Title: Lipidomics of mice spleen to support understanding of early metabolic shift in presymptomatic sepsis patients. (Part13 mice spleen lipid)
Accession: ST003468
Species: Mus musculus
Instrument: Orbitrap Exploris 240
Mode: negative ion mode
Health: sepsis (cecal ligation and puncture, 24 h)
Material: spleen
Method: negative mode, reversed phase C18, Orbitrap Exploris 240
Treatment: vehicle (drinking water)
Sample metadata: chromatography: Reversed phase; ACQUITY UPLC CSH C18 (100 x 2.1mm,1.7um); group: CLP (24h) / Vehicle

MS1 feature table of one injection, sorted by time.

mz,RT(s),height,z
431.032,134,2.6e5,1
452.139,134,2.4e5,1
301.023,134,2.2e5,-
449.043,134,1.9e5,1
584.078,134,7.0e5,1
666.005,134,6.2e5,1
300.026,134,4.8e5,-
717.105,134,4.3e5,1
464.074,134,3.6e5,-
513.117,134,2.1e5,-
474.103,134,1.9e5,-
517.240,134,1.8e5,-
655.976,135,1.1e6,1
637.051,135,1.1e6,1
466.071,135,4.1e5,1
680.058,135,2.7e5,-
655.064,135,2.1e5,-
681.057,135,2.0e5,-
785.092,136,1.1e6,1
707.076,136,6.1e5,1
734.095,136,5.1e5,1
645.948,136,4.5e5,1
670.030,136,4.2e5,1
591.118,136,2.6e5,1
711.075,136,1.9e5,-
649.942,136,1.7e5,1
447.064,136,1.5e6,1
651.105,136,1.3e6,1
816.021,136,3.8e5,1
299.002,136,2.1e5,-
787.066,137,9.2e5,1
805.993,137,8.5e5,1
210.950,137,6.7e5,-
682.035,137,6.2e5,1
797.962,137,3.4e5,1
795.964,137,3.0e5,1
215.869,137,2.3e5,-
573.090,137,2.3e5,1
537.114,137,1.9e5,-
600.109,137,1.8e5,1
653.080,138,1.5e6,1
672.005,138,1.3e6,1
256.955,138,5.5e5,-
219.845,138,5.4e5,-
661.976,138,5.2e5,1
221.842,138,3.4e5,-
660.001,138,3.4e5,1
207.837,138,3.1e5,-
205.840,138,2.6e5,-
683.057,138,2.5e5,1
341.049,138,2.3e5,-
665.972,138,2.2e5,1
217.866,138,1.9e5,-
691.953,138,1.7e5,-
608.987,140,9.1e5,1
464.314,140,7.4e5,-
594.014,140,7.2e5,1
645.992,140,5.5e5,1
551.012,140,5.2e5,1
619.015,140,4.5e5,-
201.071,140,4.3e5,-
524.111,141,1.4e6,1
583.986,141,1.0e6,1
608.037,141,1.0e6,1
1014.126,141,9.5e5,1
390.077,141,9.5e5,-
627.067,141,8.3e5,1
1012.127,141,7.5e5,1
947.197,141,7.2e5,1
203.074,141,6.2e5,-
623.954,141,5.6e5,-
591.137,141,5.4e5,-
592.138,141,5.0e5,-
974.155,141,4.1e5,1
645.073,141,4.0e5,-
544.038,141,3.8e5,-
593.096,141,3.7e5,-
663.996,141,3.2e5,-
674.026,141,3.0e5,-
545.038,141,2.9e5,-
610.062,141,2.9e5,-
227.497,141,2.3e5,-
532.122,141,2.2e5,-
232.764,141,2.2e5,-
417.071,142,1.1e6,1
371.066,142,5.9e5,-
391.073,142,4.9e5,-
551.147,142,4.4e5,-
546.133,142,2.2e5,-
446.085,142,2.0e5,-
561.040,142,2.0e5,-
811.319,142,8.4e5,-
533.118,142,8.3e5,1
647.989,142,4.7e5,-
656.020,142,3.9e5,-
604.043,142,2.2e5,-
812.321,143,7.9e5,1
621.092,143,3.2e5,-
442.071,144,4.7e5,-
440.074,144,3.9e5,-
